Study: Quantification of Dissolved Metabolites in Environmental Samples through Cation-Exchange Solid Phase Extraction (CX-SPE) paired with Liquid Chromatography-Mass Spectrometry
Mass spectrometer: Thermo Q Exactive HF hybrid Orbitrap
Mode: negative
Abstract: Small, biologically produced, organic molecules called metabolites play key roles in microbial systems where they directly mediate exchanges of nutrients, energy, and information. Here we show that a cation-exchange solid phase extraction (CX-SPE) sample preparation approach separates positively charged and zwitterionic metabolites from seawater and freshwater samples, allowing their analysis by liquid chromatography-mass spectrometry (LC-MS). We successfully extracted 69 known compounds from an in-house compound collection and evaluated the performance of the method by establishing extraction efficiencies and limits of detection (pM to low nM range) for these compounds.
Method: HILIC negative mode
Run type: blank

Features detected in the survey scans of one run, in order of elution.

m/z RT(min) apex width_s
134.054 0.58 4.0e4 7
152.071 0.60 5.1e4 31
393.010 0.60 3.8e4 38
136.991 0.61 6.3e4 21
227.278 0.61 6.0e4 8
205.073 0.61 4.7e4 5
167.053 0.65 1.1e5 14
143.035 0.66 8.3e4 39
328.156 0.66 4.4e4 81
225.077 0.66 4.3e4 30
272.019 0.69 1.5e5 83
169.833 0.69 4.3e4 26
337.906 0.71 9.5e4 41
167.836 0.72 5.2e4 20
93.028 0.74 5.2e4 16
61.002 0.76 6.8e4 11
61.004 0.76 4.2e4 7
111.044 0.76 3.9e4 16
240.089 0.76 3.7e4 8
91.039 0.77 4.8e4 78
419.187 0.77 4.5e4 7
228.205 0.79 4.4e4 31
123.008 0.80 3.6e4 30
212.132 0.83 1.2e5 39
61.027 0.83 7.9e4 48
227.263 0.83 6.9e4 8
61.996 0.85 3.1e5 9
227.057 0.85 5.1e4 62
185.154 0.85 4.2e4 17
198.078 0.87 2.8e5 27
210.078 0.87 1.9e5 9
202.073 0.87 1.8e5 32
201.078 0.87 1.4e5 9
158.046 0.87 1.4e5 10
174.067 0.87 1.3e5 8
243.100 0.87 1.3e5 12
142.040 0.87 1.2e5 22
201.089 0.87 1.1e5 7
167.053 0.87 1.1e5 16
229.084 0.87 1.0e5 8
122.071 0.87 1.0e5 28
176.094 0.87 9.4e4 9
178.062 0.87 9.3e4 8
98.035 0.87 9.0e4 12
137.046 0.87 8.9e4 10
176.057 0.87 8.3e4 29
199.062 0.87 8.2e4 25
242.105 0.87 8.0e4 10
211.279 0.87 7.5e4 12
241.085 0.87 7.2e4 8
172.051 0.87 6.9e4 7
178.073 0.87 6.4e4 40
139.062 0.87 5.6e4 14
226.085 0.87 5.5e4 7
141.066 0.87 5.3e4 11
254.104 0.87 5.0e4 19
112.051 0.87 4.9e4 43
231.100 0.87 4.8e4 17
264.101 0.87 4.8e4 6
232.084 0.87 4.6e4 14
326.188 0.87 4.6e4 51
270.111 0.87 4.3e4 10
176.046 0.87 4.0e4 19
269.249 0.87 3.8e4 24
126.030 0.87 3.7e4 17
146.071 0.88 3.2e5 9
189.078 0.88 3.1e5 10
123.067 0.88 3.0e5 9
108.056 0.88 3.0e5 11
93.008 0.88 2.9e5 10
162.078 0.88 2.8e5 9
116.024 0.88 2.8e5 27
108.019 0.88 2.6e5 10
97.040 0.88 2.5e5 12
134.071 0.88 2.5e5 5
149.046 0.88 2.4e5 9
121.040 0.88 2.4e5 28
184.062 0.88 2.2e5 9
190.073 0.88 2.1e5 8
200.094 0.88 2.1e5 9
161.046 0.88 2.0e5 10
225.089 0.88 1.8e5 27
165.077 0.88 1.7e5 11
160.051 0.88 1.7e5 16
61.115 0.88 1.7e5 11
183.067 0.88 1.6e5 15
146.035 0.88 1.6e5 27
104.024 0.88 1.6e5 9
160.062 0.88 1.5e5 9
148.062 0.88 1.4e5 9
204.089 0.88 1.3e5 8
191.093 0.88 1.3e5 28
188.093 0.88 1.3e5 7
188.057 0.88 1.2e5 7
199.073 0.88 1.2e5 27
94.040 0.88 1.1e5 7
84.027 0.88 1.1e5 15
117.020 0.88 1.0e5 8
79.029 0.88 1.0e5 10
95.060 0.88 1.0e5 10
